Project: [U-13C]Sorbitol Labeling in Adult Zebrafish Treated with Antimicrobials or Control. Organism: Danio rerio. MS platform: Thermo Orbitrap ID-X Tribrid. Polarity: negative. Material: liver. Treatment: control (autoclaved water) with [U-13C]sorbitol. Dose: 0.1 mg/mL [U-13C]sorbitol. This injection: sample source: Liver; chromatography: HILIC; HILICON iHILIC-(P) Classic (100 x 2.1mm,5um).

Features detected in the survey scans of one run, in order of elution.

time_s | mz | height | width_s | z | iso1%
90 | 172.098 | 1.0e4 | 4 | - | -
90 | 524.300 | 8.7e3 | 3 | - | -
90 | 262.075 | 7.1e3 | 3 | - | -
90 | 517.284 | 6.7e3 | 3 | - | -
90 | 229.108 | 6.3e3 | 4 | - | -
90 | 566.345 | 5.9e3 | 3 | - | -
90 | 214.144 | 5.7e3 | 4 | - | -
90 | 201.076 | 5.5e3 | 5 | - | -
90 | 181.087 | 5.2e3 | 4 | - | -
90 | 78.959 | 5.0e3 | 5 | - | -
90 | 167.071 | 4.8e3 | 5 | - | -
90 | 221.082 | 4.5e3 | 4 | - | -
90 | 245.102 | 4.1e3 | 6 | - | -
90 | 231.087 | 4.0e3 | 3 | - | -
90 | 167.035 | 3.8e3 | 2 | - | -
90 | 305.172 | 3.7e3 | 3 | - | -
90 | 152.071 | 3.5e3 | 5 | - | -
90 | 407.168 | 3.2e3 | 3 | - | -
90 | 250.092 | 3.2e3 | 3 | - | -
90 | 315.181 | 3.2e3 | 4 | - | -
90 | 105.019 | 3.1e3 | 11 | - | -
91 | 173.082 | 4.8e4 | 5 | - | -
91 | 175.097 | 3.1e4 | 4 | - | -
91 | 537.664 | 6.8e3 | 4 | 1 | 47
91 | 161.082 | 6.4e3 | 14 | - | -
91 | 341.160 | 6.4e3 | 3 | - | -
91 | 199.062 | 3.9e3 | 4 | - | -
91 | 180.033 | 5.3e4 | 3 | - | -
91 | 179.046 | 4.8e3 | 12 | - | -
91 | 125.900 | 4.4e3 | 2 | - | -
91 | 186.113 | 4.3e3 | 4 | - | -
91 | 122.072 | 3.6e3 | 5 | - | -
92 | 234.080 | 1.3e4 | 5 | - | -
92 | 199.061 | 9.5e3 | 6 | - | -
92 | 127.015 | 4.0e3 | 6 | - | -
92 | 169.098 | 1.1e4 | 12 | - | -
93 | 131.071 | 3.7e4 | 11 | - | -
93 | 96.970 | 1.7e4 | 12 | - | -
93 | 201.025 | 1.3e4 | 11 | - | -
93 | 124.041 | 3.2e3 | 4 | - | -
93 | 173.045 | 3.0e3 | 9 | - | -
94 | 174.957 | 3.6e4 | 8 | - | -
94 | 123.902 | 2.2e4 | 3 | - | -
94 | 188.102 | 5.7e3 | 4 | - | -
94 | 180.030 | 3.0e4 | 8 | - | -
94 | 174.992 | 4.7e3 | 13 | - | -
95 | 162.982 | 4.8e4 | 45 | - | -
95 | 123.902 | 2.4e4 | 11 | - | -
95 | 147.030 | 1.0e4 | 11 | - | -
96 | 103.040 | 6.2e4 | 18 | - | -
96 | 114.936 | 3.2e3 | 7 | - | -
97 | 125.900 | 9.6e3 | 8 | - | -
97 | 156.991 | 2.6e4 | 11 | - | -
97 | 121.029 | 1.5e4 | 23 | 1 | 5
97 | 101.024 | 1.2e4 | 20 | - | -
97 | 132.868 | 4.0e3 | 20 | - | -
98 | 75.009 | 7.9e3 | 19 | - | -
100 | 141.019 | 1.1e4 | 11 | - | -
100 | 82.041 | 4.6e3 | 19 | - | -
101 | 141.020 | 9.1e3 | 20 | - | -
101 | 127.015 | 7.4e3 | 19 | - | -
101 | 99.020 | 4.6e3 | 8 | - | -
101 | 142.051 | 4.3e3 | 43 | - | -
101 | 128.010 | 3.9e3 | 21 | - | -
101 | 117.020 | 3.3e3 | 10 | - | -
102 | 156.991 | 2.5e4 | 2 | - | -
102 | 83.025 | 1.5e4 | 16 | - | -
102 | 143.021 | 3.6e3 | 18 | - | -
102 | 141.012 | 3.3e3 | 3 | - | -
103 | 94.981 | 4.7e4 | 11 | - | -
103 | 112.999 | 9.4e3 | 21 | - | -
103 | 124.040 | 3.7e3 | 23 | - | -
103 | 138.019 | 3.8e3 | 19 | - | -
104 | 180.033 | 1.2e4 | 2 | - | -
104 | 175.061 | 1.4e4 | 21 | 1 | 8
104 | 185.009 | 9.2e3 | 17 | - | -
104 | 156.001 | 5.5e3 | 21 | - | -
104 | 137.024 | 4.7e3 | 17 | - | -
104 | 122.025 | 3.1e3 | 18 | - | -
105 | 88.040 | 7.2e3 | 18 | - | -
106 | 116.072 | 1.0e4 | 20 | - | -
107 | 68.996 | 1.5e4 | 26 | - | -
107 | 115.040 | 1.3e4 | 23 | - | -
107 | 135.045 | 4.2e3 | 36 | - | -
107 | 99.006 | 3.2e3 | 16 | - | -
107 | 101.061 | 3.5e3 | 7 | - | -
108 | 130.087 | 2.0e4 | 23 | - | -
108 | 114.936 | 4.2e3 | 13 | - | -
108 | 102.056 | 3.2e3 | 11 | - | -
109 | 94.981 | 6.0e4 | 7 | - | -
109 | 111.020 | 3.7e3 | 4 | - | -
110 | 146.966 | 8.1e3 | 13 | - | -
110 | 109.040 | 3.6e3 | 16 | - | -
111 | 127.001 | 4.8e3 | 22 | - | -
111 | 115.077 | 3.3e3 | 4 | - | -
112 | 328.236 | 5.1e3 | 12 | - | -
113 | 73.029 | 3.6e4 | 21 | - | -
113 | 114.936 | 4.0e3 | 7 | - | -
114 | 88.041 | 3.5e3 | 5 | - | -
114 | 143.991 | 5.7e3 | 8 | - | -
114 | 119.032 | 4.9e3 | 8 | - | -
114 | 141.014 | 3.7e3 | 7 | - | -
115 | 156.991 | 2.6e4 | 24 | - | -
115 | 87.009 | 4.1e3 | 5 | - | -
115 | 113.061 | 3.9e3 | 23 | - | -
115 | 867.594 | 3.8e3 | 17 | - | -
116 | 846.622 | 4.4e3 | 12 | - | -
117 | 157.051 | 8.2e4 | 18 | 1 | 4
117 | 818.592 | 4.8e4 | 13 | 1 | 45
117 | 864.576 | 4.4e4 | 13 | 1 | 49
117 | 816.577 | 1.6e4 | 11 | 1 | 48
117 | 838.560 | 1.4e4 | 11 | - | -
117 | 844.607 | 7.7e3 | 12 | 1 | 47
117 | 172.958 | 7.4e3 | 11 | - | -
117 | 842.592 | 7.3e3 | 10 | 1 | 54
117 | 892.607 | 7.1e3 | 13 | 1 | 56
117 | 100.934 | 6.7e3 | 4 | - | -
117 | 840.575 | 4.9e3 | 9 | - | -
117 | 888.576 | 4.8e3 | 11 | 1 | 64
117 | 174.957 | 4.3e3 | 5 | - | -
117 | 761.582 | 4.2e3 | 8 | 1 | 42
117 | 258.000 | 3.5e3 | 10 | - | -
117 | 583.381 | 3.4e3 | 19 | - | -
117 | 862.560 | 3.2e3 | 14 | 1 | 61
117 | 890.591 | 6.9e3 | 13 | 1 | 63
117 | 115.040 | 6.8e3 | 4 | - | -
117 | 835.533 | 5.9e3 | 16 | 1 | 47
117 | 135.945 | 4.2e3 | 7 | - | -
117 | 282.254 | 3.6e3 | 7 | - | -
117 | 309.173 | 3.1e3 | 16 | - | -
118 | 531.276 | 3.6e3 | 5 | - | -
118 | 175.062 | 3.4e3 | 8 | - | -
118 | 119.037 | 2.1e4 | 2 | - | -
118 | 141.020 | 1.8e4 | 5 | - | -
118 | 141.019 | 1.6e4 | 2 | - | -
118 | 166.054 | 5.6e3 | 7 | - | -
118 | 102.056 | 4.8e3 | 49 | - | -
118 | 174.956 | 4.3e3 | 11 | - | -
118 | 88.004 | 3.1e3 | 7 | - | -
119 | 217.003 | 1.0e5 | 16 | 1 | 3
119 | 96.970 | 7.4e4 | 14 | - | -
119 | 270.102 | 4.1e4 | 22 | 1 | 7
119 | 169.098 | 1.2e4 | 20 | - | -
119 | 76.970 | 1.1e4 | 9 | - | -
119 | 118.993 | 4.6e3 | 6 | - | -
119 | 78.959 | 3.6e4 | 16 | - | -
119 | 121.031 | 1.3e4 | 9 | - | -
119 | 284.269 | 6.7e3 | 5 | - | -
119 | 223.020 | 4.2e3 | 23 | - | -
119 | 173.083 | 4.1e3 | 6 | - | -
119 | 105.970 | 3.6e3 | 6 | - | -
119 | 130.945 | 3.3e3 | 7 | - | -
120 | 180.033 | 3.8e4 | 6 | - | -
120 | 156.998 | 1.3e4 | 21 | - | -
120 | 243.011 | 5.2e3 | 4 | - | -
120 | 102.056 | 4.0e3 | 5 | - | -
121 | 141.020 | 8.5e3 | 6 | - | -
121 | 839.564 | 6.5e3 | 12 | - | -
121 | 531.324 | 5.4e3 | 9 | - | -
121 | 478.294 | 4.9e3 | 17 | - | -
121 | 201.027 | 4.2e3 | 6 | - | -
121 | 605.407 | 3.4e3 | 9 | - | -
121 | 248.081 | 3.8e3 | 11 | - | -
122 | 227.203 | 4.0e3 | 10 | - | -
122 | 201.025 | 6.7e3 | 21 | - | -
122 | 99.045 | 3.7e3 | 16 | - | -
123 | 128.035 | 1.1e4 | 45 | - | -
123 | 141.014 | 5.1e3 | 14 | - | -
123 | 157.006 | 4.4e3 | 22 | - | -
123 | 143.035 | 3.3e4 | 19 | 1 | 5
123 | 156.001 | 2.0e4 | 22 | - | -
123 | 155.006 | 8.2e3 | 8 | - | -
123 | 129.092 | 8.1e3 | 24 | - | -
123 | 130.944 | 7.7e3 | 20 | - | -
123 | 351.221 | 6.3e3 | 20 | - | -
123 | 135.030 | 4.4e3 | 20 | - | -
123 | 804.555 | 3.6e3 | 16 | - | -
124 | 817.558 | 4.0e3 | 10 | - | -
125 | 155.006 | 5.8e3 | 14 | - | -
125 | 481.247 | 5.0e3 | 13 | - | -
125 | 389.164 | 3.5e3 | 19 | - | -
125 | 116.072 | 3.4e3 | 14 | - | -
125 | 812.524 | 3.0e3 | 10 | - | -
125 | 788.524 | 5.6e4 | 13 | - | -
125 | 180.033 | 4.3e4 | 10 | - | -
125 | 120.038 | 2.8e4 | 11 | - | -
125 | 156.005 | 8.3e3 | 22 | - | -
126 | 514.285 | 1.8e4 | 19 | - | -
126 | 136.991 | 8.1e3 | 21 | - | -
126 | 793.556 | 8.0e3 | 6 | - | -
126 | 814.539 | 7.7e3 | 15 | 1 | 51
126 | 816.554 | 7.2e3 | 11 | - | -
126 | 169.017 | 4.9e3 | 20 | - | -
126 | 205.036 | 4.0e3 | 6 | - | -
126 | 748.528 | 3.8e3 | 14 | - | -
126 | 76.970 | 3.3e3 | 3 | - | -
126 | 101.061 | 3.1e3 | 7 | - | -
126 | 211.061 | 7.0e3 | 10 | - | -
126 | 154.998 | 5.1e3 | 15 | - | -
126 | 240.971 | 3.3e3 | 15 | - | -
